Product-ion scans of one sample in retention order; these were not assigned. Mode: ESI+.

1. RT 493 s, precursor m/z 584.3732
154.1719 / 157; 183.0116 / 152; 261.1194 / 180
280.0941 / 152; 288.1851 / 185; 298.2108 / 221
301.1374 / 166; 314.2009 / 173; 324.2232 / 171
449.8545 / 228; 499.1955 / 166; 547.3138 / 195
563.3472 / 166; 565.3632 / 555; 566.3647 / 216
567.3734 / 204; 582.3615 / 159; 584.3732 / 999

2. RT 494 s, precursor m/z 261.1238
69.0266 / 103; 90.0604 / 105; 101.8786 / 86
108.9144 / 100; 130.0599 / 83; 146.0534 / 156
147.0632 / 154; 159.0581 / 79; 166.8731 / 81
175.0576 / 999; 176.0595 / 200; 183.1461 / 105
188.0692 / 93; 189.0750 / 86; 200.9141 / 102
230.9199 / 81; 245.1043 / 89; 261.1246 / 95

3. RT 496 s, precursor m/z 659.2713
177.0179 / 104; 309.1950 / 110; 345.1889 / 106
360.2688 / 115; 384.9026 / 102; 387.0244 / 104
389.2659 / 104; 401.2316 / 102; 450.9013 / 110
485.2883 / 111; 510.2080 / 100; 527.7616 / 136
539.1547 / 106; 543.1431 / 117; 618.0923 / 110
624.2792 / 104; 657.4236 / 163; 659.2741 / 999

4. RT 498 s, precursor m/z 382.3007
62.0863 / 43; 121.1488 / 47; 140.9184 / 44
172.0680 / 104; 183.0708 / 41; 241.0065 / 41
256.1612 / 60; 294.8130 / 42; 298.8911 / 41
303.0180 / 44; 313.2027 / 90; 315.1729 / 48
329.1863 / 62; 331.2087 / 46; 335.0355 / 48
339.2123 / 67; 380.2856 / 55; 382.3009 / 999

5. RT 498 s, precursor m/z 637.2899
325.1915 / 56; 337.0106 / 98; 337.3770 / 55
384.8596 / 54; 393.0753 / 134; 449.1418 / 58
469.1029 / 67; 474.1576 / 58; 525.1696 / 406
526.1694 / 90; 526.2301 / 54; 527.1789 / 90
581.2282 / 999; 582.2318 / 363; 583.2324 / 117
601.4227 / 52; 608.7471 / 50; 637.2922 / 339

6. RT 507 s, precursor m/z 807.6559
189.1078 / 82; 216.0878 / 95; 256.7537 / 93
295.1859 / 550; 296.1911 / 95; 309.8424 / 79
313.1964 / 999; 314.1439 / 83; 314.1995 / 340
322.0570 / 80; 331.2080 / 648; 332.2109 / 217
349.2079 / 80; 400.8372 / 75; 443.3015 / 76
551.4197 / 456; 552.4229 / 181; 569.4256 / 269

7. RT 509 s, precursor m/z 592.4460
169.1445 / 63; 286.1753 / 73; 294.1713 / 67
295.1859 / 999; 296.1886 / 102; 297.2188 / 72
313.1964 / 973; 314.1983 / 134; 315.2047 / 66
331.2080 / 899; 332.2107 / 232; 333.2141 / 77
349.2157 / 90; 381.2868 / 72; 549.2736 / 62
577.3644 / 133; 579.3908 / 141; 590.3413 / 72

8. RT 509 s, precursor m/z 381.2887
112.0240 / 285; 130.9987 / 350; 153.0195 / 155
167.0582 / 153; 186.8606 / 187; 201.0918 / 177
203.0994 / 153; 257.1905 / 155; 295.1856 / 999
296.1889 / 500; 313.1961 / 832; 314.2004 / 217
331.2098 / 618; 332.2091 / 450; 341.2206 / 212
342.2326 / 438; 359.2322 / 298; 360.2386 / 175

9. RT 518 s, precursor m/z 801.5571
323.2166 / 44; 341.2256 / 68; 359.2372 / 47
397.2523 / 175; 398.2520 / 35; 415.2621 / 166
416.2614 / 33; 443.2570 / 999; 444.2589 / 195
445.2608 / 56; 446.2510 / 32; 461.2670 / 136
489.3029 / 37; 663.5095 / 73; 664.5170 / 32
681.5170 / 97; 755.5494 / 58; 799.2757 / 46

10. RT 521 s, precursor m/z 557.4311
245.1513 / 48; 245.7759 / 21; 260.1543 / 37
274.1752 / 33; 288.9140 / 27; 377.2573 / 21
378.0652 / 21; 378.2798 / 999; 378.7811 / 426
379.2824 / 151; 379.7841 / 30; 387.2850 / 38
394.2540 / 23; 415.2679 / 26; 497.1809 / 27
539.7922 / 22; 554.4077 / 54; 555.3378 / 33

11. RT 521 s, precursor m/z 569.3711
162.9422 / 80; 172.0620 / 85; 226.9443 / 94
260.1512 / 106; 272.1945 / 126; 279.1848 / 999
280.1884 / 272; 295.2025 / 86; 299.2145 / 79
304.1721 / 85; 304.2033 / 88; 313.1719 / 204
329.1238 / 88; 329.1670 / 902; 330.1693 / 258
331.1600 / 150; 433.2301 / 105; 569.3770 / 213

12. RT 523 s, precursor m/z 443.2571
112.9854 / 142; 125.8792 / 144; 169.0953 / 159
215.0802 / 142; 228.9727 / 147; 260.1624 / 237
261.1611 / 159; 323.2180 / 999; 324.2249 / 334
325.2287 / 211; 327.2357 / 161; 341.2284 / 897
342.2325 / 436; 359.2368 / 923; 360.2410 / 182
377.2502 / 175; 411.2701 / 163; 441.3459 / 187

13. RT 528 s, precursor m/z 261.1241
70.9217 / 110; 117.9131 / 110; 130.0597 / 234
136.9190 / 126; 140.0955 / 120; 140.9443 / 134
146.0554 / 108; 147.0617 / 197; 149.0071 / 224
163.0539 / 114; 172.0750 / 108; 175.0578 / 999
176.0602 / 262; 186.0947 / 120; 188.0624 / 287
212.2397 / 148; 234.1058 / 114; 236.9447 / 110

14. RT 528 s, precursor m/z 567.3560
158.9578 / 117; 226.9465 / 93; 256.1007 / 50
265.0715 / 64; 277.1693 / 999; 278.1741 / 202
279.1857 / 359; 286.1716 / 154; 289.2048 / 51
298.2066 / 148; 313.1694 / 96; 326.7213 / 47
327.1512 / 930; 327.2578 / 47; 328.1526 / 136
329.1678 / 264; 330.1523 / 63; 430.2615 / 47

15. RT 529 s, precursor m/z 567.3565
158.9628 / 95; 226.9459 / 157; 229.1654 / 100
270.1768 / 157; 277.1697 / 999; 278.1736 / 276
279.1855 / 190; 280.1883 / 134; 286.1743 / 137
288.1858 / 195; 298.2068 / 137; 327.1523 / 530
328.1597 / 183; 329.1643 / 525; 360.8429 / 98
381.3053 / 100; 565.3679 / 113; 567.3480 / 152

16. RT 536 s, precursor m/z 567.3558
272.1940 / 21; 277.1706 / 999; 278.1731 / 235
279.1848 / 53; 286.1724 / 34; 287.1760 / 28
288.1882 / 69; 289.1916 / 28; 313.1718 / 56
314.2005 / 39; 327.1522 / 574; 328.1555 / 124
329.1590 / 56; 567.3543 / 71

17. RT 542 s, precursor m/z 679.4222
47.9603 / 67; 161.9560 / 82; 227.1255 / 81
244.1633 / 73; 288.2146 / 66; 308.9117 / 78
323.1753 / 72; 418.9862 / 66; 424.1892 / 91
458.8256 / 75; 477.2049 / 86; 491.3254 / 114
492.3508 / 79; 505.3324 / 121; 523.3112 / 78
532.7678 / 84; 565.4230 / 72; 679.4229 / 999

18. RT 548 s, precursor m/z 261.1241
56.9695 / 54; 117.9390 / 62; 123.9430 / 63
130.0597 / 67; 131.1098 / 56; 146.0593 / 68
147.0646 / 137; 159.0645 / 61; 172.0677 / 60
174.0742 / 61; 175.0573 / 999; 176.0624 / 154
188.0642 / 205; 189.0695 / 56; 190.0691 / 54
202.0830 / 56; 213.0431 / 55; 230.1149 / 63

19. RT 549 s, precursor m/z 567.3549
226.9433 / 801; 244.1614 / 480; 245.1619 / 148
272.1924 / 893; 273.1942 / 188; 274.2010 / 140
277.1701 / 695; 278.1722 / 194; 279.1761 / 132
284.1914 / 148; 286.1721 / 999; 287.1712 / 136
288.1871 / 695; 289.1974 / 170; 327.1524 / 582
328.1502 / 176; 552.3884 / 172; 567.3514 / 190

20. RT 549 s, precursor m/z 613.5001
123.0389 / 158; 160.0681 / 186; 244.1620 / 411
245.1713 / 176; 270.1718 / 166; 272.1388 / 158
272.1908 / 386; 284.1667 / 169; 288.1808 / 171
327.2179 / 199; 328.9326 / 166; 329.2364 / 999
330.2349 / 299; 360.8812 / 184; 451.2477 / 169
490.3403 / 230; 593.3992 / 176; 611.4066 / 217

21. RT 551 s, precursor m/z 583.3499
172.0724 / 53; 270.1801 / 60; 302.1669 / 70
312.8607 / 52; 314.2061 / 52; 329.2357 / 75
365.0605 / 55; 391.7225 / 56; 420.8489 / 50
447.0240 / 54; 515.9795 / 57; 538.3975 / 56
542.8790 / 54; 557.8715 / 56; 564.3925 / 51
575.4229 / 57; 581.4052 / 83; 583.3499 / 999

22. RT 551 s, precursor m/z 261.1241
86.9097 / 93; 133.0873 / 119; 134.0528 / 93
146.0594 / 117; 147.0643 / 89; 150.0410 / 126
160.0656 / 105; 166.1826 / 107; 170.9575 / 93
172.0724 / 111; 175.0567 / 999; 176.0607 / 293
188.0655 / 157; 189.0695 / 89; 212.9125 / 132
231.9773 / 128; 245.1120 / 109; 259.1821 / 93

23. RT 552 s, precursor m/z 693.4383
128.0397 / 88; 217.0889 / 91; 270.1768 / 83
288.9118 / 158; 311.2971 / 85; 356.8932 / 85
436.1982 / 88; 437.2059 / 88; 494.8299 / 94
505.3379 / 126; 508.3586 / 97; 529.8152 / 93
551.7715 / 96; 560.6844 / 87; 564.7753 / 88
584.2692 / 93; 691.4161 / 114; 693.4348 / 999

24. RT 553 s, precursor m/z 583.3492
158.9578 / 138; 226.9397 / 185; 258.1751 / 97
286.1786 / 132; 288.1849 / 123; 300.2993 / 105
301.1857 / 96; 302.1530 / 123; 314.2026 / 129
330.8808 / 120; 341.1248 / 99; 384.8362 / 129
400.8412 / 99; 401.1798 / 99; 407.8244 / 99
409.8232 / 102; 581.6135 / 140; 583.3514 / 999

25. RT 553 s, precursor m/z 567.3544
144.9904 / 55; 158.9586 / 74; 226.9443 / 279
244.1627 / 142; 272.1552 / 51; 277.1697 / 999
278.1725 / 125; 279.1840 / 244; 286.1731 / 320
287.1743 / 50; 288.1879 / 161; 313.1697 / 168
314.1765 / 46; 314.2062 / 98; 327.1525 / 314
328.1529 / 79; 329.1629 / 127; 565.4294 / 82

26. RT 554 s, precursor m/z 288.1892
69.0134 / 155; 140.9089 / 138; 146.0544 / 218
159.0650 / 150; 159.1183 / 157; 174.0547 / 157
175.0582 / 673; 186.0486 / 152; 187.0537 / 178
189.0730 / 267; 197.0450 / 124; 202.0746 / 174
214.0604 / 138; 276.1533 / 138; 286.1147 / 131
286.1660 / 291; 286.2126 / 162; 288.1885 / 999

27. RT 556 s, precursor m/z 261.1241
116.9689 / 80; 130.0620 / 75; 134.0562 / 76
153.0527 / 70; 153.9497 / 79; 159.0627 / 138
162.0531 / 96; 174.0481 / 93; 175.0586 / 999
176.0628 / 246; 177.0655 / 79; 188.0647 / 91
189.0759 / 163; 216.1287 / 76; 229.1383 / 82
244.1042 / 75; 248.3145 / 87; 261.1262 / 129

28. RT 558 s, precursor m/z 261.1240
75.9319 / 132; 83.9536 / 118; 105.1080 / 127
128.0487 / 118; 146.0549 / 222; 147.0644 / 193
158.0488 / 114; 159.0598 / 268; 172.0672 / 163
175.0581 / 999; 176.0601 / 336; 188.0664 / 150
189.0727 / 170; 211.1082 / 159; 231.0965 / 143
246.1159 / 132; 248.1195 / 134; 261.1269 / 166

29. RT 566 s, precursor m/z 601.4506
154.8048 / 81; 167.1404 / 69; 173.0706 / 80
200.9423 / 63; 274.1671 / 70; 284.8511 / 65
286.1719 / 69; 300.1855 / 61; 320.2569 / 92
327.2321 / 69; 330.8726 / 66; 412.9094 / 60
432.2979 / 63; 432.8150 / 63; 563.4289 / 61
580.4005 / 89; 598.8897 / 81; 601.4528 / 999

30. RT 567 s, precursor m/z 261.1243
80.9081 / 161; 121.8307 / 138; 123.1073 / 143
130.0597 / 136; 151.0464 / 133; 175.0582 / 999
176.0601 / 185; 176.0698 / 243; 186.0458 / 187
188.0653 / 518; 190.0800 / 141; 201.8625 / 143
220.0943 / 133; 235.9537 / 128; 246.1170 / 146
253.8806 / 149; 259.1688 / 136; 261.1229 / 213

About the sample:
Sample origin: Pseudomonas aeruginosa
MS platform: maXis
Strain: clinical isolate
Method: maXis
Extract: crude extract
Data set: Pseudomonas aeruginosa clinic isolates crude extraction Dataset
